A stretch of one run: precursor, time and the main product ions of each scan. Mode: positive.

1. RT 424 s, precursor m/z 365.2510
strong, 25-100%: 218.0973,354.8297,330.2118,363.2632,159.1213,174.1363,282.9529,299.2322 | medium, 5-25%: 358.2129

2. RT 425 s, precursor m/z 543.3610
strong, 25-100%: 331.2075,302.2068,505.3399,133.0864,447.2869,117.0901,429.2788,244.1617,448.2941,175.1322,389.2476,541.3906,99.0861,221.1365

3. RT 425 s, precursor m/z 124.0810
strong, 25-100%: 88.9892

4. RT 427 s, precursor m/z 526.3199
strong, 25-100%: 515.8559,279.1744,89.0585,216.1833,454.3424,197.0381,303.2819,307.2587,127.1463,302.2731,308.9055,507.2875,146.1269,505.1464

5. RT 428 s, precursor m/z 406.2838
strong, 25-100%: 140.0371 | weak, 0-5%: 142.0342

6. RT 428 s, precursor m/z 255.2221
strong, 25-100%: 237.2226,189.9973,219.2065,191.9261,167.1439,181.1666,238.2452,111.1097,123.1118 | medium, 5-25%: 169.0873,163.1461,115.0722,153.1263,199.1810

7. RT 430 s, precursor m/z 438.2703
strong, 25-100%: 217.1081,421.2448,428.3013,344.2369,370.3042,329.6810,418.2283,141.1862,147.0135,261.1274,330.3264,377.2143,435.7786,436.2879

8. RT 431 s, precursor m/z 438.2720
strong, 25-100%: 365.2605,418.3376,251.1255,435.7718,177.1093,147.0963,370.8684,321.2458,289.1315,297.2736,187.1458,415.1942,428.3009,260.2419

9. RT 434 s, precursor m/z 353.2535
strong, 25-100%: 105.0708,237.2296,283.1517,284.8509 | medium, 5-25%: 206.9781,99.9490,331.1919

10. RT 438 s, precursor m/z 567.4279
strong, 25-100%: 133.0862,177.1069,221.1332,531.2460,83.0827,175.1330,291.2121,204.1464,117.0914,371.2362,450.2645,332.7192 | medium, 5-25%: 565.4279,99.0807

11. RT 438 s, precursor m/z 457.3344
strong, 25-100%: 441.3717,199.1434,417.1579,455.2930,423.3303,351.3455,447.2379,441.2991,227.1297,390.8389 | medium, 5-25%: 365.1371,223.1971

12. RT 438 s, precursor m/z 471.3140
strong, 25-100%: 469.3156,395.3199,237.1279,133.0845,408.3366,419.2091,353.0172,469.4069,158.9637,177.1620,251.0450,337.2202,251.1236,409.3191

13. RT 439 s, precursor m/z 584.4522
strong, 25-100%: 567.4466,389.2586,175.1293,331.2232,177.1080,445.2702,568.4493,303.1540,582.3798 | medium, 5-25%: 451.2399,310.0196,450.2615,581.3708,244.1624

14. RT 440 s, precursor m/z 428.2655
strong, 25-100%: 162.0201 | medium, 5-25%: 324.3281,169.1937,164.0081,355.2206,293.0749 | weak, 0-5%: 231.2086,290.9230

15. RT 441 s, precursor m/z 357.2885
strong, 25-100%: 265.2523,339.2926,247.2442,266.2554 | medium, 5-25%: 135.1161,149.1281,121.0987,95.0860,111.1182,283.2709,340.2913,157.1551,153.1360,163.1483

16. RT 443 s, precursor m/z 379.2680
strong, 25-100%: 270.8279,345.3705,329.2049,112.0233,142.0298,329.0839,87.0435,377.3156,166.9876,377.4535,308.9638,354.9774,293.0692,326.2101

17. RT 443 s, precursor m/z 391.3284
strong, 25-100%: 195.1225,358.2134,177.1118,389.2539,285.2805,89.0586,297.2529 | medium, 5-25%: 127.1450,277.1309,275.0736,344.9302,368.0027

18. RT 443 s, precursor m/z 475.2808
strong, 25-100%: 419.2326,307.1115,251.0468,363.1708,420.2347 | medium, 5-25%: 364.1762,252.0456,308.1173,218.9411,437.2304,376.3198,89.0546,328.2577,306.8761

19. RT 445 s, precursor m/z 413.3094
strong, 25-100%: 241.0827,179.1791,278.8994,396.2938,301.2019,339.2895,216.1795,330.8294,189.0685,336.8625

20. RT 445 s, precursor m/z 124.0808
strong, 25-100%: 107.0617,105.7021 | medium, 5-25%: 77.5076,103.6914

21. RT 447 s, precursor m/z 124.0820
strong, 25-100%: 124.0879,123.0929 | medium, 5-25%: 124.0438

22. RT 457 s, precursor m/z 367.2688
strong, 25-100%: 331.2200,95.0859,324.1597,217.0410,115.9594,173.1343,149.1328,124.0923,346.1906,179.1002,365.1411,229.0745,365.1919 | medium, 5-25%: 354.3025

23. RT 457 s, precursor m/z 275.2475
strong, 25-100%: 257.2445 | medium, 5-25%: 215.1097,219.2066,97.0615,258.2638,257.2740,181.0894,192.1641,88.0738,273.1642

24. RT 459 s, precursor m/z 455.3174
strong, 25-100%: 260.2461,423.2750,179.1824,123.1132,325.2725,81.0666,285.2725,453.7407,181.1240,385.2459,357.1507,329.2353,453.2897,268.1759

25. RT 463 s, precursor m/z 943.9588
strong, 25-100%: 686.3998,879.5085,421.2939,860.5414,869.2406,648.0027,777.5355,936.6611,307.1137,904.4169,309.2754,332.9794,402.9897,929.6398

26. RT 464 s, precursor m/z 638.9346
strong, 25-100%: 505.3367,244.1638,630.4369,245.1838,563.3721,311.2998,623.4666,313.1935,233.1820,447.2959,175.1310,238.1140,230.9429,176.9828

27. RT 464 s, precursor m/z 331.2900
strong, 25-100%: 163.1156,295.1187

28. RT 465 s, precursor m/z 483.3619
strong, 25-100%: 481.3548 | medium, 5-25%: 89.0606,422.2893,481.2913,183.2065,270.1923,349.2827,198.8756,133.0845,335.1448,372.9044,479.4758

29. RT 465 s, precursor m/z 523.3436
strong, 25-100%: 508.4292,211.0951,313.2744,521.3583,155.1069,449.3633,265.2513,442.3383,113.1270,487.8831,347.9722,309.2811,267.1127,408.3530

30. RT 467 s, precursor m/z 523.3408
strong, 25-100%: 507.4258,236.9917,264.0645,520.4449,315.2875,521.3595,183.1304,382.8247,223.1253,268.2625,285.2768,314.2684,239.1797,507.4924

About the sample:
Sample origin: Homo sapiens
Mass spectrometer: maXis
Preparation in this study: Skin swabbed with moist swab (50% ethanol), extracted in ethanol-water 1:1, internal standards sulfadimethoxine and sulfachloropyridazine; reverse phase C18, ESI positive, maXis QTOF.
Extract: ethanol-water 1:1
Material: facial skin swab
Clinical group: healthy
Method: C18 reverse phase, ESI positive, maXis
Data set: Shiseido skin samples
